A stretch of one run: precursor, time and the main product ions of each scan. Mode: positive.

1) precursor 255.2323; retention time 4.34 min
- 115.0747 = 489
- 129.0687 = 353
- 133.1042 = 511
- 153.1289 = 323
- 163.1048 = 353
- 171.1506 = 233
- 181.1544 = 556
- 191.1811 = 489
- 195.1404 = 376
- 201.1214 = 398
- 212.1983 = 511
- 215.1290 = 233
- 219.2181 = 1000
- 236.2086 = 669
- 237.2175 = 609
- 238.1881 = 256
- 238.2075 = 278
- 255.2287 = 895

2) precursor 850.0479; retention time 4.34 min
- 107.0488 = 79
- 181.0468 = 119
- 183.0708 = 76
- 191.0725 = 90
- 227.9248 = 66
- 246.2370 = 76
- 339.9484 = 66
- 359.9449 = 107
- 429.2798 = 72
- 543.9875 = 147
- 563.9830 = 101
- 583.9938 = 74
- 655.9681 = 123
- 675.9790 = 301
- 807.9980 = 1000
- 808.9900 = 185
- 810.0140 = 76
- 850.0521 = 409

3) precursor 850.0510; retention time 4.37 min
- 167.0715 = 72
- 175.9867 = 64
- 181.0534 = 72
- 207.0709 = 102
- 233.1154 = 68
- 245.9370 = 110
- 246.9279 = 93
- 250.9158 = 98
- 307.1379 = 67
- 337.2072 = 95
- 417.1575 = 64
- 423.2652 = 68
- 563.9916 = 81
- 655.9693 = 108
- 675.9874 = 89
- 808.0072 = 1000
- 809.0221 = 207
- 850.0458 = 424

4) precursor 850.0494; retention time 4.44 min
- 150.0986 = 72
- 185.1168 = 71
- 207.0692 = 116
- 233.1389 = 72
- 235.0947 = 68
- 237.1711 = 67
- 243.1267 = 66
- 278.1904 = 119
- 279.1866 = 127
- 413.2457 = 66
- 543.9550 = 114
- 675.9897 = 119
- 676.9838 = 81
- 808.0049 = 1000
- 809.0098 = 159
- 809.9984 = 82
- 810.0334 = 93
- 850.0471 = 362

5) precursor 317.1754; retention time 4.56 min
- 95.0810 = 90
- 107.0844 = 92
- 111.0425 = 74
- 111.0719 = 85
- 138.9657 = 68
- 150.0697 = 119
- 167.0605 = 80
- 183.0684 = 66
- 207.1030 = 104
- 211.1083 = 146
- 221.1122 = 143
- 225.1243 = 74
- 253.1765 = 114
- 279.2326 = 96
- 299.1627 = 1000
- 300.1672 = 228
- 301.1405 = 95
- 317.1785 = 635

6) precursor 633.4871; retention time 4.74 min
- 240.2303 = 1000
- 241.2349 = 160
- 343.2939 = 621
- 344.2965 = 112
- 345.3010 = 26

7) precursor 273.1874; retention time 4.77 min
- 191.1874 = 91
- 196.1710 = 109
- 222.8053 = 31
- 255.1779 = 106
- 273.1896 = 1000

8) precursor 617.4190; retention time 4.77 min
- 123.0771 = 26
- 126.0606 = 42
- 143.1107 = 28
- 211.1185 = 27
- 231.1759 = 21
- 234.1123 = 23
- 240.2331 = 271
- 241.2314 = 101
- 243.2091 = 30
- 262.2150 = 176
- 295.2332 = 22
- 307.2722 = 25
- 343.2984 = 64
- 365.2767 = 1000
- 366.2807 = 155
- 472.2752 = 31
- 517.3179 = 22
- 558.0198 = 29

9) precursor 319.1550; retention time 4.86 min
- 107.0700 = 35
- 113.1311 = 36
- 114.1330 = 41
- 167.1508 = 36
- 175.1216 = 41
- 179.0706 = 39
- 193.0905 = 116
- 203.1342 = 35
- 207.1030 = 38
- 216.1364 = 58
- 219.1156 = 41
- 221.1213 = 55
- 223.1268 = 38
- 239.1980 = 1000
- 240.2027 = 154
- 255.1722 = 40
- 273.1822 = 38
- 281.2569 = 36

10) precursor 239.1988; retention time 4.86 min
- 95.0850 = 118
- 97.0995 = 84
- 105.0342 = 195
- 143.1028 = 64
- 163.0765 = 169
- 165.1219 = 51
- 193.1921 = 98
- 203.1411 = 140
- 205.1917 = 91
- 223.0926 = 101
- 223.2001 = 65
- 239.1964 = 1000

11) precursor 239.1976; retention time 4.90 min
- 99.0778 = 91
- 109.1010 = 348
- 121.1000 = 333
- 133.0886 = 636
- 164.0773 = 432
- 221.1480 = 470
- 223.0643 = 386
- 239.1973 = 1000

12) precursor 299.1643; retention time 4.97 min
- 93.0689 = 204
- 95.0846 = 116
- 99.1188 = 148
- 104.9566 = 330
- 112.0816 = 167
- 135.1148 = 141
- 141.0907 = 201
- 146.0573 = 157
- 183.1741 = 132
- 189.1129 = 145
- 205.1527 = 164
- 219.1996 = 107
- 223.0829 = 195
- 257.2532 = 226
- 279.1746 = 248
- 279.2323 = 151
- 281.2511 = 123
- 299.1661 = 1000

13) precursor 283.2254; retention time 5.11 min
- 95.0849 = 24
- 115.0756 = 26
- 152.1181 = 24
- 154.1306 = 25
- 169.1261 = 35
- 179.0666 = 25
- 193.1197 = 31
- 201.1707 = 27
- 236.1268 = 33
- 237.2198 = 29
- 240.2308 = 281
- 249.2159 = 24
- 251.2094 = 34
- 265.1612 = 28
- 267.1871 = 26
- 281.2125 = 43
- 281.2640 = 42
- 283.2231 = 1000

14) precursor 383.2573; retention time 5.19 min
- 89.0590 = 284
- 96.0514 = 104
- 107.0659 = 90
- 123.0846 = 203
- 133.1030 = 104
- 145.0941 = 90
- 151.0958 = 1000
- 208.1039 = 102
- 209.1164 = 77
- 223.1303 = 104
- 235.1373 = 84
- 274.2067 = 90
- 305.2701 = 593
- 306.2710 = 115
- 321.2003 = 76
- 345.2053 = 130
- 367.2582 = 112
- 381.2579 = 122

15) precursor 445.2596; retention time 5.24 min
- 123.0408 = 148
- 141.0921 = 199
- 191.1420 = 178
- 197.1219 = 178
- 238.2111 = 181
- 260.1280 = 163
- 287.2110 = 229
- 305.2673 = 507
- 315.1294 = 154
- 340.3169 = 1000
- 342.2944 = 154
- 351.1438 = 181
- 361.1755 = 282
- 365.2645 = 148
- 367.3106 = 145
- 393.2499 = 202
- 427.3191 = 145
- 428.2753 = 148

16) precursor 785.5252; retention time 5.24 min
- 268.2622 = 1000
- 269.2634 = 186
- 270.2668 = 21
- 371.3249 = 954
- 372.3260 = 204
- 373.3264 = 31

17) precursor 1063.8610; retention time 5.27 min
- 268.2642 = 1000
- 269.2671 = 165
- 270.2733 = 22
- 371.3276 = 503
- 372.3303 = 124
- 373.3322 = 23
- 741.6462 = 394
- 742.6509 = 167
- 743.6576 = 33

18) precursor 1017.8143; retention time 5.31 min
- 268.2634 = 1000
- 269.2665 = 117
- 371.3268 = 489
- 372.3311 = 87
- 373.3378 = 21
- 741.6440 = 293
- 742.6472 = 108
- 743.6525 = 29

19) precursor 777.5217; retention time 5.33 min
- 268.2637 = 1000
- 269.2660 = 159
- 327.2505 = 41
- 371.3276 = 529
- 372.3309 = 156
- 393.3069 = 83
- 693.9930 = 41
- 777.5303 = 30

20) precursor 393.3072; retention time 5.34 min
- 99.0824 = 150
- 109.0690 = 163
- 149.0185 = 145
- 150.0551 = 190
- 177.0997 = 134
- 205.1580 = 131
- 217.1488 = 150
- 221.1566 = 136
- 223.1301 = 145
- 286.1544 = 138
- 291.2566 = 152
- 295.2204 = 181
- 335.2964 = 379
- 339.2433 = 136
- 357.2419 = 200
- 377.3351 = 154
- 391.2482 = 206
- 393.3018 = 1000

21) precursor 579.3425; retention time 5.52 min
- 133.0870 = 109
- 134.0895 = 29
- 155.1771 = 31
- 177.1136 = 63
- 199.2048 = 51
- 200.2074 = 26
- 239.1456 = 28
- 243.2347 = 79
- 327.1997 = 65
- 437.3511 = 52
- 438.3482 = 27
- 481.3770 = 1000
- 482.3822 = 294
- 483.3723 = 34
- 498.4004 = 894
- 499.4064 = 282
- 500.4049 = 76
- 503.3591 = 930

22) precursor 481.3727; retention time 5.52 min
- 89.0562 = 316
- 133.0864 = 381
- 137.0956 = 82
- 151.1128 = 76
- 155.1762 = 110
- 156.0867 = 84
- 165.1017 = 98
- 168.0749 = 76
- 177.1096 = 218
- 287.2588 = 360
- 309.2028 = 119
- 310.2080 = 81
- 327.2207 = 206
- 328.2052 = 204
- 377.1520 = 73
- 436.8105 = 87
- 479.3067 = 109
- 481.3713 = 1000

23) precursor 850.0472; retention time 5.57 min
- 245.9441 = 27
- 248.9196 = 30
- 254.9762 = 28
- 319.9326 = 37
- 327.9869 = 37
- 341.2668 = 30
- 411.9295 = 27
- 543.9560 = 39
- 563.9655 = 38
- 675.9855 = 107
- 676.9803 = 50
- 767.5120 = 1000
- 768.5129 = 484
- 769.5164 = 167
- 770.5207 = 27
- 808.0009 = 965
- 809.0079 = 178
- 850.0500 = 242

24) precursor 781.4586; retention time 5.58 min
- 89.0581 = 217
- 154.0727 = 82
- 177.1064 = 161
- 183.1029 = 102
- 199.2012 = 90
- 205.1141 = 122
- 246.1062 = 82
- 265.0133 = 82
- 288.2684 = 94
- 341.2694 = 151
- 371.1747 = 82
- 397.2416 = 120
- 452.2700 = 89
- 466.2696 = 92
- 694.9916 = 92
- 701.5009 = 1000
- 702.5167 = 581
- 703.5311 = 82

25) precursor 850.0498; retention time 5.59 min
- 236.9552 = 39
- 246.9270 = 38
- 299.9267 = 44
- 319.9355 = 47
- 359.9481 = 46
- 431.9432 = 37
- 451.9398 = 27
- 543.9506 = 43
- 583.9745 = 39
- 655.9832 = 26
- 675.9797 = 57
- 767.5094 = 591
- 768.5154 = 279
- 769.5323 = 97
- 807.9982 = 1000
- 809.0108 = 146
- 810.0089 = 39
- 850.0446 = 391

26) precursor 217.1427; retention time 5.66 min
- 91.0534 = 169
- 93.0695 = 87
- 153.0890 = 121
- 171.0999 = 78
- 171.1334 = 177
- 217.1452 = 1000

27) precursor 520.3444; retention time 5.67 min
- 80.0552 = 71
- 102.0641 = 71
- 104.1076 = 345
- 143.0876 = 69
- 161.1012 = 82
- 168.1373 = 69
- 173.1313 = 81
- 184.0746 = 627
- 185.0759 = 164
- 209.1550 = 74
- 223.1338 = 81
- 231.1381 = 86
- 243.2294 = 101
- 265.1602 = 75
- 363.3108 = 74
- 483.3078 = 71
- 502.3274 = 100
- 520.3412 = 1000

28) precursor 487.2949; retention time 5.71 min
- 99.1149 = 39
- 111.1197 = 31
- 117.0947 = 33
- 133.0865 = 128
- 177.1077 = 31
- 221.1400 = 39
- 239.1481 = 254
- 240.1504 = 43
- 257.2477 = 94
- 295.2339 = 56
- 301.2806 = 76
- 313.2746 = 99
- 326.2197 = 44
- 327.2127 = 31
- 407.3362 = 1000
- 408.3422 = 310
- 409.3465 = 66
- 471.2913 = 33

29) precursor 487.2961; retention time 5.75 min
- 89.0604 = 50
- 123.0856 = 23
- 133.0887 = 122
- 169.1994 = 40
- 177.1136 = 82
- 239.1492 = 187
- 257.2493 = 22
- 273.1718 = 21
- 407.3386 = 1000
- 408.3429 = 281
- 409.3456 = 21

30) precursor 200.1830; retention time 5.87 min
- 93.0668 = 270
- 97.0630 = 239
- 121.9644 = 66
- 128.1075 = 1000
- 142.1240 = 509
- 156.1352 = 647
- 158.9641 = 235
- 163.1501 = 318
- 168.1386 = 183
- 169.1393 = 156
- 181.1525 = 204
- 182.1555 = 197
- 184.1689 = 260
- 187.1092 = 273
- 196.1690 = 343
- 198.1869 = 131

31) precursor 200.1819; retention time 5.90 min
- 97.0652 = 435
- 115.0760 = 443
- 128.1093 = 148
- 129.0941 = 459
- 163.1498 = 451
- 181.1604 = 1000
- 197.9479 = 279

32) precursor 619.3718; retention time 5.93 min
- 137.0969 = 90
- 143.1001 = 88
- 177.1113 = 167
- 213.2244 = 151
- 237.1557 = 85
- 257.2530 = 192
- 267.1593 = 98
- 279.1930 = 123
- 280.2436 = 87
- 302.2254 = 97
- 316.1988 = 91
- 329.2129 = 88
- 353.2148 = 153
- 371.2317 = 110
- 476.0022 = 143
- 539.4117 = 1000
- 540.4138 = 357
- 541.4121 = 130

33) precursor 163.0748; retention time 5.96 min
- 92.0593 = 44
- 105.0338 = 216
- 163.0728 = 1000

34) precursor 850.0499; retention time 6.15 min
- 227.9234 = 33
- 236.9656 = 30
- 248.9248 = 36
- 339.9467 = 31
- 341.9301 = 32
- 391.9370 = 49
- 431.9546 = 41
- 563.9741 = 64
- 583.9973 = 31
- 635.9781 = 50
- 655.9846 = 37
- 675.9838 = 244
- 676.9810 = 52
- 733.4757 = 34
- 808.0057 = 1000
- 808.9987 = 176
- 810.0089 = 46
- 850.0516 = 470

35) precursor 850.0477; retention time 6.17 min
- 211.1279 = 32
- 247.9301 = 27
- 319.9307 = 86
- 344.9369 = 28
- 359.9382 = 27
- 431.9432 = 34
- 451.9476 = 29
- 523.9459 = 35
- 543.9572 = 40
- 563.9604 = 70
- 655.9727 = 35
- 675.9833 = 115
- 693.9859 = 33
- 695.9943 = 26
- 794.5060 = 26
- 807.9973 = 1000
- 808.9979 = 172
- 809.9910 = 36

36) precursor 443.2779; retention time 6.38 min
- 107.0708 = 1000
- 108.0737 = 83
- 151.1011 = 151
- 163.0996 = 66
- 166.0869 = 65
- 187.0287 = 729
- 188.0259 = 108
- 212.1158 = 62
- 269.1852 = 66
- 271.2064 = 65
- 303.2900 = 998
- 304.2888 = 366
- 347.3174 = 184
- 383.2471 = 903
- 384.2534 = 328
- 423.3229 = 67
- 427.3284 = 69
- 441.3349 = 71

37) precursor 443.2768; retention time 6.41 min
- 107.0699 = 1000
- 108.0740 = 180
- 116.0669 = 54
- 135.1198 = 53
- 151.0972 = 60
- 171.0700 = 54
- 187.0291 = 561
- 188.0302 = 103
- 287.2065 = 55
- 303.2903 = 602
- 304.2886 = 87
- 347.3188 = 100
- 363.3282 = 82
- 383.2486 = 617
- 384.2535 = 105
- 409.2939 = 55
- 425.2952 = 60
- 441.3003 = 53

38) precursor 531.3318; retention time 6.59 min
- 89.0587 = 50
- 133.0839 = 53
- 151.0962 = 30
- 166.0968 = 20
- 177.1122 = 44
- 195.1214 = 209
- 196.1239 = 30
- 239.1509 = 41
- 391.3395 = 1000
- 392.3449 = 271
- 393.3495 = 31
- 435.3694 = 78
- 436.3710 = 42
- 452.3921 = 96
- 453.3982 = 34
- 471.2898 = 32

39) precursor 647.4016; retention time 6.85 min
- 89.0595 = 44
- 133.0860 = 157
- 177.1137 = 64
- 221.1402 = 48
- 285.2788 = 56
- 309.1952 = 23
- 329.3067 = 75
- 371.2272 = 79
- 527.3962 = 31
- 567.4456 = 1000
- 568.4497 = 312
- 569.4474 = 47

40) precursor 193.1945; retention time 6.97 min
- 95.0859 = 1000
- 97.1008 = 218
- 109.1009 = 449
- 111.1121 = 81
- 121.1013 = 180
- 123.1177 = 349
- 124.1140 = 118
- 193.1970 = 600

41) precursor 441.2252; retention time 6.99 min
- 89.0582 = 45
- 109.0999 = 15
- 125.0563 = 11
- 133.0874 = 55
- 134.0889 = 10
- 142.9429 = 11
- 151.0967 = 411
- 152.0997 = 38
- 157.0870 = 10
- 231.0524 = 40
- 289.2467 = 16
- 361.2686 = 13
- 361.3299 = 424
- 362.3344 = 87
- 363.3372 = 13
- 425.3163 = 11
- 439.3162 = 13
- 441.2252 = 1000

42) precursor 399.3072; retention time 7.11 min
- 117.0537 = 311
- 181.1238 = 341
- 225.0108 = 311
- 233.1863 = 393
- 234.0523 = 393
- 237.2212 = 341
- 240.0919 = 393
- 241.1048 = 504
- 289.2523 = 348
- 291.1954 = 400
- 296.2907 = 1000
- 297.3056 = 341
- 309.2875 = 422
- 355.2689 = 304
- 362.3110 = 504
- 364.1876 = 348
- 381.3014 = 363
- 397.2770 = 282

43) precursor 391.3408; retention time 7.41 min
- 89.0599 = 208
- 97.1034 = 35
- 107.0715 = 85
- 113.1416 = 32
- 127.1525 = 34
- 133.0855 = 298
- 134.0875 = 55
- 135.1105 = 34
- 167.0347 = 38
- 177.1158 = 286
- 195.1249 = 1000
- 196.1238 = 35
- 197.2292 = 40
- 225.1894 = 33
- 241.2545 = 63
- 285.2812 = 68
- 329.2917 = 32
- 389.2685 = 43

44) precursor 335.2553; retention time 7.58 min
- 97.0635 = 21
- 107.0479 = 14
- 123.1182 = 20
- 151.1510 = 16
- 159.1204 = 22
- 183.1370 = 12
- 203.1707 = 30
- 221.1548 = 17
- 236.2032 = 19
- 253.2093 = 19
- 275.2576 = 17
- 289.2476 = 19
- 291.1873 = 14
- 291.2287 = 22
- 299.2656 = 12
- 333.2326 = 16
- 333.2777 = 14
- 335.2537 = 1000

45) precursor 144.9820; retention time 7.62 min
- 121.9647 = 522
- 131.9618 = 116
- 144.9809 = 1000

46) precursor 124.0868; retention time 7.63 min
- 123.0810 = 139
- 123.1116 = 99
- 123.9585 = 54
- 123.9960 = 41
- 124.0855 = 1000
- 124.1132 = 80

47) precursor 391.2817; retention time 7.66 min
- 83.0798 = 337
- 121.0923 = 303
- 124.0412 = 486
- 177.1151 = 623
- 189.1396 = 503
- 191.1743 = 383
- 217.1422 = 326
- 227.1974 = 423
- 265.2547 = 411
- 281.2548 = 428
- 288.2872 = 349
- 311.3009 = 606
- 349.1718 = 394
- 351.2714 = 314
- 353.2927 = 274
- 371.3027 = 286
- 389.2924 = 332
- 389.3498 = 1000

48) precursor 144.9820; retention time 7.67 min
- 103.9554 = 100
- 121.9665 = 1000
- 122.9701 = 90
- 123.9642 = 37
- 131.9595 = 216
- 144.9807 = 691

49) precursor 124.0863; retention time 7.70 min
- 97.1013 = 31
- 124.0870 = 1000

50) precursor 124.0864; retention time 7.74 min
- 123.0846 = 66
- 123.1163 = 39
- 123.9628 = 194
- 124.0340 = 111
- 124.0877 = 1000

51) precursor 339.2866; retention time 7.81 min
- 87.0767 = 34
- 123.0745 = 27
- 123.1182 = 24
- 127.1088 = 24
- 137.1344 = 26
- 167.1369 = 24
- 180.0777 = 28
- 181.1576 = 25
- 183.0652 = 24
- 201.1554 = 35
- 255.2298 = 26
- 275.2275 = 26
- 293.2484 = 46
- 294.2625 = 33
- 307.2633 = 68
- 323.2072 = 29
- 337.1017 = 253
- 339.2845 = 1000

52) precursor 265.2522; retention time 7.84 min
- 91.0558 = 433
- 93.0720 = 414
- 95.0832 = 879
- 97.0976 = 503
- 101.0550 = 414
- 108.0903 = 344
- 178.0641 = 242
- 210.1832 = 223
- 247.2449 = 1000

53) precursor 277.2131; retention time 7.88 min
- 91.0546 = 172
- 105.0689 = 113
- 165.0854 = 77
- 173.1362 = 124
- 187.1072 = 43
- 231.1419 = 101
- 259.1753 = 153
- 277.2164 = 1000

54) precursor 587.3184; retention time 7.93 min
- 125.0997 = 24
- 140.9537 = 25
- 141.1252 = 24
- 175.1449 = 27
- 212.0994 = 23
- 220.1149 = 24
- 239.2384 = 32
- 243.1025 = 23
- 317.2103 = 23
- 349.2019 = 26
- 350.2741 = 24
- 467.3739 = 43
- 507.4196 = 52
- 508.3737 = 27
- 508.4173 = 36
- 535.4495 = 24
- 585.3776 = 88
- 587.3160 = 1000

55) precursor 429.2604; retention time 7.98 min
- 159.1164 = 50
- 162.9723 = 33
- 163.1474 = 37
- 213.1655 = 38
- 273.2650 = 30
- 311.2938 = 39
- 324.3246 = 84
- 325.3300 = 54
- 384.0797 = 29
- 386.1299 = 30
- 393.3442 = 42
- 395.3621 = 43
- 411.3611 = 39
- 411.3875 = 34
- 412.3597 = 38
- 427.2973 = 59
- 427.3949 = 48
- 429.2626 = 1000

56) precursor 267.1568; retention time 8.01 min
- 97.0995 = 1000
- 137.0548 = 603
- 167.0690 = 548
- 213.1826 = 1000
- 249.1456 = 849
- 249.2643 = 849
- 265.1403 = 932

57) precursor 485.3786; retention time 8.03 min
- 99.0735 = 33
- 110.0661 = 26
- 131.0851 = 29
- 161.1350 = 31
- 177.1689 = 26
- 197.1319 = 34
- 213.1201 = 30
- 215.2065 = 33
- 223.1294 = 25
- 229.1476 = 30
- 230.0267 = 32
- 243.2333 = 404
- 244.2430 = 47
- 255.1561 = 26
- 283.2367 = 39
- 334.3629 = 32
- 482.3667 = 55
- 485.3852 = 1000

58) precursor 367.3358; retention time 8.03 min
- 83.0596 = 118
- 112.1171 = 69
- 123.0418 = 260
- 173.1290 = 131
- 175.1485 = 180
- 177.0832 = 180
- 181.1608 = 242
- 219.1426 = 194
- 245.1062 = 170
- 259.2080 = 69
- 320.1209 = 177
- 321.2536 = 253
- 324.3210 = 135
- 351.2963 = 183
- 365.1412 = 768
- 365.2941 = 104
- 365.3259 = 125
- 367.3311 = 1000

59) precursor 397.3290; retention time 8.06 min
- 95.0834 = 53
- 97.0978 = 117
- 121.1043 = 37
- 124.1194 = 53
- 125.0981 = 37
- 167.1410 = 52
- 237.2180 = 102
- 239.1705 = 50
- 255.2296 = 154
- 256.2452 = 36
- 262.2242 = 44
- 267.1348 = 37
- 269.2592 = 37
- 285.2906 = 41
- 361.3280 = 43
- 379.3232 = 406
- 380.3189 = 156
- 397.3232 = 1000

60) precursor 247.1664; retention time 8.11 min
- 99.0818 = 28
- 124.0876 = 1000
- 148.0945 = 126
- 151.1532 = 114
- 206.1417 = 62
- 247.1628 = 507

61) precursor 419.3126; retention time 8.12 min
- 107.0870 = 360
- 121.1009 = 250
- 123.0841 = 300
- 133.0639 = 275
- 144.9733 = 210
- 164.1154 = 245
- 166.1832 = 125
- 175.8181 = 405
- 263.2411 = 225
- 286.2581 = 230
- 303.2309 = 165
- 353.7178 = 115
- 383.3248 = 250
- 385.2083 = 255
- 395.9852 = 130
- 413.4994 = 110
- 416.7112 = 145
- 417.2994 = 1000

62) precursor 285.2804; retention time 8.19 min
- 97.1016 = 89
- 101.0571 = 75
- 165.1282 = 79
- 177.0890 = 70
- 201.1881 = 78
- 215.2006 = 126
- 223.1966 = 61
- 240.1383 = 110
- 240.2221 = 68
- 267.2066 = 54
- 267.2800 = 118
- 268.1973 = 101
- 283.1933 = 53
- 285.2826 = 1000

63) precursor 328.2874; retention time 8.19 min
- 107.0849 = 134
- 115.0735 = 260
- 141.0903 = 264
- 197.0735 = 192
- 207.1186 = 199
- 215.1994 = 157
- 225.1052 = 176
- 247.2435 = 184
- 251.0087 = 283
- 258.0625 = 226
- 268.2742 = 207
- 269.2430 = 195
- 272.1474 = 184
- 285.2805 = 1000
- 286.2890 = 245
- 303.2811 = 138
- 304.2953 = 130
- 326.3459 = 192

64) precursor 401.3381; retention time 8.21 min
- 91.0448 = 307
- 109.0961 = 313
- 126.1295 = 325
- 155.0677 = 313
- 163.0777 = 488
- 177.1270 = 313
- 199.0760 = 331
- 205.1936 = 325
- 226.2241 = 379
- 229.1597 = 349
- 296.2981 = 428
- 329.2659 = 295
- 335.0874 = 331
- 381.3639 = 434
- 383.3220 = 729
- 385.3263 = 331
- 399.2411 = 1000
- 399.2997 = 325

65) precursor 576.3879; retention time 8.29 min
- 89.0562 = 131
- 117.0919 = 61
- 133.0836 = 73
- 166.0879 = 86
- 177.1120 = 94
- 178.0963 = 37
- 209.1441 = 46
- 221.1302 = 38
- 235.1302 = 40
- 283.1682 = 41
- 307.2702 = 47
- 335.2340 = 43
- 349.2194 = 37
- 385.3660 = 40
- 421.2476 = 38
- 573.4197 = 112
- 574.4177 = 161
- 576.3887 = 1000

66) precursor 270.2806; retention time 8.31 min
- 95.0870 = 298
- 111.9060 = 109
- 182.1642 = 152
- 197.9636 = 103
- 198.2530 = 73
- 205.1914 = 113
- 211.2207 = 159
- 213.1790 = 106
- 223.1976 = 99
- 233.1183 = 159
- 233.2203 = 162
- 253.1627 = 136
- 270.2830 = 1000

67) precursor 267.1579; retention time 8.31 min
- 115.0748 = 150
- 248.0800 = 66
- 251.2371 = 191
- 267.1555 = 1000

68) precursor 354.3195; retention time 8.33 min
- 99.0631 = 192
- 123.0799 = 192
- 187.0033 = 187
- 189.1637 = 145
- 195.0729 = 203
- 239.1964 = 170
- 273.2495 = 142
- 282.3194 = 231
- 291.2705 = 145
- 293.2825 = 304
- 294.2921 = 245
- 309.2865 = 164
- 311.2882 = 139
- 313.2890 = 359
- 327.2907 = 621
- 331.3055 = 1000
- 335.2772 = 145
- 354.3167 = 315

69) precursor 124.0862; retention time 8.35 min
- 105.9519 = 13
- 124.0850 = 1000

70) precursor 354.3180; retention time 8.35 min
- 109.0966 = 245
- 110.0680 = 178
- 111.0624 = 153
- 131.0846 = 192
- 139.1456 = 217
- 159.0794 = 203
- 163.1519 = 228
- 251.2484 = 181
- 275.2236 = 156
- 281.2892 = 343
- 293.2816 = 237
- 294.3060 = 178
- 295.2701 = 150
- 313.2871 = 159
- 327.2990 = 173
- 331.3036 = 1000
- 332.3063 = 159
- 337.3462 = 329

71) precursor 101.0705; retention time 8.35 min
- 82.9374 = 414
- 101.0677 = 1000

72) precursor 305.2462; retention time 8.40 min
- 130.0774 = 64
- 212.2271 = 56
- 303.1180 = 75
- 305.2429 = 1000

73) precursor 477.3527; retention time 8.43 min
- 105.0753 = 17
- 122.1020 = 20
- 133.1037 = 18
- 139.1101 = 30
- 157.0859 = 23
- 172.0195 = 24
- 178.0893 = 20
- 219.1404 = 21
- 237.0686 = 31
- 245.1577 = 21
- 266.9625 = 22
- 267.1964 = 17
- 309.2458 = 18
- 359.1750 = 19
- 441.3732 = 18
- 475.3443 = 66
- 475.3983 = 22
- 477.3537 = 1000

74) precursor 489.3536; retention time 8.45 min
- 89.0628 = 74
- 97.0680 = 56
- 173.0843 = 102
- 189.0905 = 120
- 209.1156 = 84
- 218.1137 = 65
- 233.1151 = 1000
- 234.1151 = 185
- 235.0591 = 55
- 235.1333 = 313
- 250.2484 = 56
- 338.2752 = 55
- 361.1911 = 87
- 453.3117 = 64
- 473.3798 = 57
- 474.3043 = 57
- 487.3617 = 73
- 489.3513 = 813

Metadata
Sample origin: Homo sapiens
MS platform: maXis
Preparation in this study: Skin swabs from face locations; LC-MS/MS on a maXis QTOF instrument.
Treatment: Colgate facial cleanser
Material: facial skin swab
Time: day 14, 24 hours after use
Dataset: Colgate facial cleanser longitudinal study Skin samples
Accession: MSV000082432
